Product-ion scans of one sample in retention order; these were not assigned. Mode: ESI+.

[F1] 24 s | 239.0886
strong (>30%): 76.9309 93.0566 119.8644 135.8697 140.0074 167.9201 183.0863
medium (5-30%): 117.9753 136.1021 151.9223 172.8649 183.1166 184.8818 205.1902 221.7419

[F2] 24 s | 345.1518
strong (>30%): 136.0611
medium (5-30%): 84.9573 92.8975 210.9072 249.8358 261.8849 264.8360 279.2424 286.8369 341.7558 345.1542
weak (<5%): 136.1265 261.9282 265.2120 313.7754 341.7800

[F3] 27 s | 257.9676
strong (>30%): 137.9612 155.0294 167.0634 178.9007 200.9189 239.9508
medium (5-30%): 129.8786 139.8621 154.8974 155.0844 167.1010 173.8690 199.0474 200.0405 201.8652 224.0386 232.9302 254.1924
weak (<5%): 154.9841 178.9516 201.0004 201.8155 240.0169

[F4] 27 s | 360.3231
strong (>30%): 201.8604 292.2773 298.2687 306.8343 326.8457
medium (5-30%): 75.0060 152.0542 185.7924 207.0884 231.8699 251.8619
weak (<5%): 75.0206 207.1033 296.7229 306.9008 326.9153

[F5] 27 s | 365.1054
strong (>30%): 259.8099 284.7616 285.8213 305.8195 313.7657
medium (5-30%): 84.9596 113.9028 154.9753 225.7707 228.2816 308.1943 309.0147 338.7392
weak (<5%): 259.8826 269.8600 292.0907 305.9099 313.8231

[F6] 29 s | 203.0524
strong (>30%): 84.9594 155.9802
medium (5-30%): 138.1435 156.0165 156.8391

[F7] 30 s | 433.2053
strong (>30%): 81.0332 136.0592 365.7950 375.8221 386.7896 397.8174
medium (5-30%): 81.0649 136.1106 278.9987 320.8192 320.9331 365.3553 369.2831 369.3079 370.3733 385.0119 388.8631 417.8029
weak (<5%): 320.9734 321.1974 365.8772

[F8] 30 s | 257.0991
strong (>30%): 129.8778 149.1065 155.8993 169.9146 195.8820 198.9279 199.9306 200.9255 257.0983
medium (5-30%): 129.9158 182.9164 216.9355 218.2205
weak (<5%): 90.1257 97.8522 169.1059

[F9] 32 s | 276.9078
strong (>30%): 101.9490 149.0238 177.0311 258.8953 269.0373
medium (5-30%): 101.9789 146.0598 186.1221 191.9071 197.7979 215.8454 234.7543
weak (<5%): 101.9931 258.9585

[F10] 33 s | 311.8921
strong (>30%): 84.9587 164.0554 232.8681
medium (5-30%): 72.0307 79.0853 90.0892 140.9177 164.0918 164.8729 202.8128 253.2449 277.2929 279.8639 294.0494
weak (<5%): 84.9947 164.1281 279.9401

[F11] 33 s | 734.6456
strong (>30%): 584.6183 658.5341 664.6010 681.5864 690.0601 717.7292
medium (5-30%): 484.5134 531.0034 616.9691 617.2309 624.8239 636.1880 658.5745 670.5529 672.7017 673.2162 673.2613 680.5921 681.6301 690.1444 717.7983
weak (<5%): 107.8474 556.7532 664.6951 681.7012

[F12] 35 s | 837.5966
strong (>30%): 112.0309 658.6723 774.6257 775.3882 775.6110 792.9019 794.5378 812.8296 815.2247
medium (5-30%): 81.0193 108.9732 164.0212 292.2038 591.4606 672.4628 767.0045 782.1163 793.0225 812.9953 815.2874
weak (<5%): 813.0442

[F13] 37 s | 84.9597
strong (>30%): 84.9587
medium (5-30%): 63.4208

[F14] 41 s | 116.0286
strong (>30%): 72.9339 88.9079 88.9816
medium (5-30%): 60.9855 70.0639 88.9377 89.0270 89.0473 91.0330 95.9001

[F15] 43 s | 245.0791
strong (>30%): 94.0388 100.9261 116.1054 117.9571 167.9168 188.9059 209.8674
medium (5-30%): 100.9560 117.9893 181.1165 209.9526 210.8705
weak (<5%): 167.9754 188.9740

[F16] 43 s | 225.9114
strong (>30%): 81.0341 156.8930 166.9534 183.9354 185.0865
medium (5-30%): 81.0618 97.0442 137.1272 152.1269 156.9318 166.9772
weak (<5%): 97.1162 185.1170

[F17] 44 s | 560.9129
strong (>30%): 136.0604 512.2020 514.8443 526.6938
medium (5-30%): 63.0860 136.0909 245.9712 429.8690 440.0593 454.0269 475.9416 476.7590 482.6880 496.6877 501.1082 504.5084 515.7803 523.9553 526.7328 546.8036 560.9144
weak (<5%): 295.0270 419.8846 498.2068 512.3034 514.9036 514.9398 526.2039 527.4169

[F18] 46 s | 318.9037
strong (>30%): 71.0121 114.0895 185.9969 210.8731 216.8325 261.8629 301.8277
medium (5-30%): 136.0618 206.1932 233.8300 261.9280 262.8586 299.0691
weak (<5%): 114.1371 151.0377 186.0357 210.9361 304.0204

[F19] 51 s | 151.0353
strong (>30%): 66.0192 68.9826
medium (5-30%): 67.0208 68.0159 69.9836 70.9795 82.0139 84.9381 110.0083
weak (<5%): 64.9367 66.9320 67.9347 88.9879

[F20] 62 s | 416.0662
strong (>30%): 104.1092
medium (5-30%): 89.9441 140.9586 255.9850 280.0914 291.0206 291.0392 333.2963

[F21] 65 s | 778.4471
strong (>30%): 80.9471 428.6932 474.1078 602.5709 604.5781 662.5285 664.5252 722.4888
medium (5-30%): 120.9244 168.0550 255.1205 297.7607 314.7783 431.1496 486.6624 525.6848 544.6151 546.6858 548.5989 622.7718 664.6231 665.2397 684.4697 717.2346 717.8398
weak (<5%): 570.2393 604.6628 662.6424 770.6501 771.0251

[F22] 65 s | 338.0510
strong (>30%): 104.1076 107.9243 221.0169
medium (5-30%): 221.2036

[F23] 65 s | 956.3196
strong (>30%): 82.9465 778.4472 780.4464 782.4370
medium (5-30%): 132.1100 234.7346 439.7445 452.0080 469.3082 486.4067 487.5272 523.9353 601.6912 606.8567 780.5021 782.7845 782.9045 783.1103 784.4431 785.1158 812.8865
weak (<5%): 82.9743 779.1807 782.5638 784.1803 812.9351

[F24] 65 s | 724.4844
strong (>30%): 258.8177 434.6883 490.6507 608.5674
medium (5-30%): 217.0278 253.0354 258.8617 316.7688 317.1703 372.7331 374.3085 395.0195 430.5163 432.6903 492.6579 508.4283 548.5908 552.9880 553.0162 575.6675
weak (<5%): 257.9456 315.9070 687.7822

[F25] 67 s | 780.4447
strong (>30%): 80.9495 254.8274 256.8198 370.7354 430.6982 432.6932 548.6117 606.5677 608.5642 664.5309 666.5211
medium (5-30%): 103.0251 198.8611 204.2546 258.9040 297.2870 374.7322 376.8754 434.6865 492.0063 544.7681 546.6134 548.6635 550.5971 604.5620 606.6235 606.8390 607.1655 610.4272 662.5350 666.9139 668.9077 724.4553 725.2531 725.3338 780.4437

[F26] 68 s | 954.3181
strong (>30%): 80.9478 778.4364 780.4444 782.4431
medium (5-30%): 116.9373 128.1410 256.8129 258.8159 367.8810 423.3422 426.7708 513.1348 514.4662 602.5685 664.5325 728.1768 740.4664 780.6672 782.8364 796.3565
weak (<5%): 80.0968 780.9394 783.2939 786.1610 946.0822

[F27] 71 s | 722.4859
strong (>30%): 80.9488 82.9449 138.9051 203.0482 254.8204 256.8208 258.8145 370.7394 372.7388 374.7356 430.6996 488.6561 490.6505 565.9344
medium (5-30%): 254.8507 291.1685 314.7765 374.9096 432.6923 492.9327 493.2417 496.0736 515.2391 543.7063 546.6083 548.6025 549.9294 578.6025 604.5617 606.5730 607.0090 607.1310 615.1553
weak (<5%): 198.8560 258.8508 548.6577

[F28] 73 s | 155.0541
strong (>30%): 83.0595 110.0698

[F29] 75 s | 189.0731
strong (>30%): 62.9818 74.0602 189.0736
medium (5-30%): 62.9976 74.0954 117.9704

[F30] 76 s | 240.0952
strong (>30%): 118.6948 240.0917
medium (5-30%): 130.8931 163.5048 180.5061 192.7227

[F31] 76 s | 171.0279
strong (>30%): 96.0437
medium (5-30%): 65.1798 83.2852 114.5788 115.3756 144.8472 154.7807
weak (<5%): 96.0835 133.5964

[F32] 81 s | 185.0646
strong (>30%): 126.0915 169.1023
medium (5-30%): 72.9171 73.0449 168.1031

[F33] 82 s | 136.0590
strong (>30%): 67.0266 80.9472 119.0333 136.0624
medium (5-30%): 63.9984 75.0115 119.0570
weak (<5%): 64.0151

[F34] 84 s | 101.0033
strong (>30%): 60.0810
weak (<5%): 60.1157 60.1882 60.2666 60.9849 71.7936

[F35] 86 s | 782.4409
strong (>30%): 82.9443 430.6906 432.6949 434.6887 550.6024 608.5662 666.5187
medium (5-30%): 80.9474 198.8599 254.8197 256.8171 314.7777 374.7408 435.3249 490.6504 498.5875 548.5934 606.5693 609.0889 664.5244 665.3052 666.8629 667.5872 668.5098 669.7634 724.4862 726.4734 768.5543
weak (<5%): 81.0242 551.5241 665.6998 666.6163 725.7087 725.8051 726.2758 780.4347

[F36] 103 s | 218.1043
strong (>30%): 82.0642 84.0423 130.0570 218.1014
medium (5-30%): 84.0680 141.1400 153.0720 188.0135
weak (<5%): 84.0910 130.1062

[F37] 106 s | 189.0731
strong (>30%): 98.0835 103.1310
medium (5-30%): 98.1337 189.0693

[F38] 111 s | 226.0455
strong (>30%): 84.0792 94.0637 138.0252 183.1143
medium (5-30%): 70.0639 83.0218 122.1521 122.8490 124.0781 133.1313 167.0515
weak (<5%): 183.1583

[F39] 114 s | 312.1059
strong (>30%): 80.9479 82.9447 164.0563
medium (5-30%): 65.0071 80.9711 97.0277 98.1200 135.0009 210.9955 312.1098
weak (<5%): 80.9866 81.0680 164.1103

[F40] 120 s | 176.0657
strong (>30%): 71.0670 80.0483 136.0756
medium (5-30%): 80.0874
weak (<5%): 123.0651

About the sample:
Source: Homo sapiens
Acquired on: 6540 Q-TOF LC/MS
Preparation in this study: Intracellular metabolites extracted with cold acetonitrile/water and methanol:ACN:water; HSS T3 C18 reversed-phase UPLC, Agilent 6540 Q-TOF, positive mode, data-dependent MS/MS.
Run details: treatment: IL-12/IL-18 plus anti-CD3/CD28; time: 16 h; material: MAIT cells (CD161+ TCR Va7.2+), intracellular extract
Study: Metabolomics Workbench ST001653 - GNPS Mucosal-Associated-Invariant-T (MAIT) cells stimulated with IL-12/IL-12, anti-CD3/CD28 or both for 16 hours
